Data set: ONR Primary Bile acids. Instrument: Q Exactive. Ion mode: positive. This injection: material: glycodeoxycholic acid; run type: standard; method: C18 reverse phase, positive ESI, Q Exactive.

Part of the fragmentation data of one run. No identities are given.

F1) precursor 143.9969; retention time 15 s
59.9409:7 84.9598:100 97.0076:11 102.9703:30 115.9540:4 116.9722:9 120.0238:14 120.9809:21 121.9662:14 122.0193:98 133.9649:10

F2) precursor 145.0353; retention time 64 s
84.9598:9 97.0077:11 121.9661:12 122.0193:100

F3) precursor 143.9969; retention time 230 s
56.9652:4 62.9295:6 79.0181:21 84.9598:45 88.0232:22 97.0076:10 102.9703:14 103.9554:5 120.0237:15 120.9809:9 121.9662:49 122.0193:100

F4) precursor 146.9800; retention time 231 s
64.9276:17 105.9537:10 122.0191:11 123.0226:7 123.9644:100 124.0149:83 128.9506:5 142.0256:14

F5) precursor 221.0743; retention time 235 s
84.9597:16 90.9715:3 90.9767:19 103.9516:3 156.9697:13 177.0480:6 221.0745:100

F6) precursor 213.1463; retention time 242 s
71.0009:5 81.0251:4 84.9595:5 88.0758:23 129.0480:11 131.9302:11 141.0006:24 145.0428:7 148.9686:5 149.9404:61 158.0270:11 195.1320:6 209.2304:5 213.1444:100

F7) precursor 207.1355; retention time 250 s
84.9598:100 102.9702:35 115.9641:15 120.9812:10 133.9745:6 143.9967:65 149.0597:23 184.9194:6 207.1364:40

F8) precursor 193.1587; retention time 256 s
58.0656:33 135.0441:100 193.1590:19

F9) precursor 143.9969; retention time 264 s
56.9653:5 62.9295:9 79.0181:38 84.9598:47 88.0232:40 97.0077:9 102.9702:15 103.9556:6 120.0236:11 120.9808:10 121.9661:68 122.0193:100

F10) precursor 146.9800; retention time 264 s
64.9276:17 97.0076:5 105.9539:6 122.0193:10 123.9644:100 124.0150:66 142.0255:11

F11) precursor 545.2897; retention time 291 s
81.9482:2 104.0899:2 206.0918:2 444.2826:2 465.2800:8 483.2896:16 484.2934:2 501.3005:23 527.2810:8 545.2903:100

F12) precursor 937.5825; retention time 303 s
444.2781:6 470.2580:8 488.2686:100 489.2718:11 506.2792:44 507.2822:5 524.2899:5

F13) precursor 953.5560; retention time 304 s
420.2000:5 422.2143:5 424.2319:6 466.2041:13 468.2200:60 469.2247:7 485.2252:6 486.2303:39 503.2444:5 504.2410:100 505.2436:10

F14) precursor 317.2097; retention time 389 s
70.0355:5 100.9259:7 155.0703:16 301.0309:9 317.2082:100

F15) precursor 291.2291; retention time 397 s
73.9200:5 291.2288:100

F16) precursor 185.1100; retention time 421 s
84.9598:100 102.9704:32 116.9719:5 120.9648:19 120.9809:20 132.9675:7 134.0121:5 143.9817:4 143.9968:8 152.9549:5 162.0076:35 180.0186:6

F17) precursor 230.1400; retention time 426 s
84.9599:9 124.0869:10 148.0870:10 192.9099:4 210.9216:10 230.1402:100

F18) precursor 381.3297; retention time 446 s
50.9970:5 80.8705:6 129.0480:14 145.0428:32 179.0078:9 228.9306:7 238.0210:9 381.3297:100

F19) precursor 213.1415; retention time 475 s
90.9034:9 129.0481:7 131.9298:30 141.0010:6 148.9434:11 148.9690:17 149.9405:100 167.9509:10 195.1314:6 213.1421:25

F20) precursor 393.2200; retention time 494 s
65.9807:4 126.8849:4 307.1369:9 309.1502:22 311.1671:11 325.1473:5 327.1611:18 328.1810:6 329.1773:100 347.1882:70

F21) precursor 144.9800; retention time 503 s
62.9294:18 103.9556:10 121.9662:100

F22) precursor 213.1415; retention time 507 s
88.0758:6 90.9034:7 129.0479:9 131.9298:25 145.0429:8 148.9431:12 149.9404:100 167.9507:9 172.9560:7 195.1316:7 213.1418:35

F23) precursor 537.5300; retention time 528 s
53.0263:6 57.0292:5 59.0134:6 82.9608:8 251.0952:9 281.2952:33 282.2788:100 299.3067:15

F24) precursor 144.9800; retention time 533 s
62.9295:17 103.9555:11 121.9661:100

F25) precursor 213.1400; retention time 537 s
88.0757:11 90.9032:8 129.0477:10 131.9298:26 145.0429:12 149.9405:100 167.9508:10 172.9568:7 195.1312:13 213.1420:59

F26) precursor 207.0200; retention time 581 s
115.9641:100 116.9717:5 133.9746:55 156.9908:4 165.9907:10 184.0016:18

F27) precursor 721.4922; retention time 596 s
61.0107:5 69.9722:4 73.0472:11 75.0258:6 77.0420:22 79.0212:8 91.0573:80 93.0369:13 95.0160:8 105.0731:24 133.1048:10 147.1201:100 165.1306:7 184.2325:5 217.1988:23 231.2146:10 419.4492:6

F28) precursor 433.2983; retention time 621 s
68.0125:6 117.0060:6 197.0110:10 198.9908:13 213.0064:32 214.9863:42 229.0008:100 232.9961:28 247.0120:47 267.0900:10 281.1055:11 283.0833:10 372.0755:8 433.3002:16

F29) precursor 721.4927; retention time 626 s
61.0107:6 75.0265:6 77.0419:29 79.0214:9 83.0860:8 91.0573:100 93.0367:29 95.0164:9 105.0732:30 119.0888:10 129.1093:8 133.1045:21 147.1199:98 217.1987:10 223.8517:5 361.7177:6 534.4045:7 621.3244:7

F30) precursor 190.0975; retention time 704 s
107.0605:34 108.0557:13 125.0710:9 131.8753:7 148.0872:45 149.0818:9 172.0868:11 173.0819:13 190.0958:100

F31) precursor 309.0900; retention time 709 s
227.0353:14 228.0191:12 229.0144:11 251.0346:4 268.0617:100 269.0654:5 309.0882:13
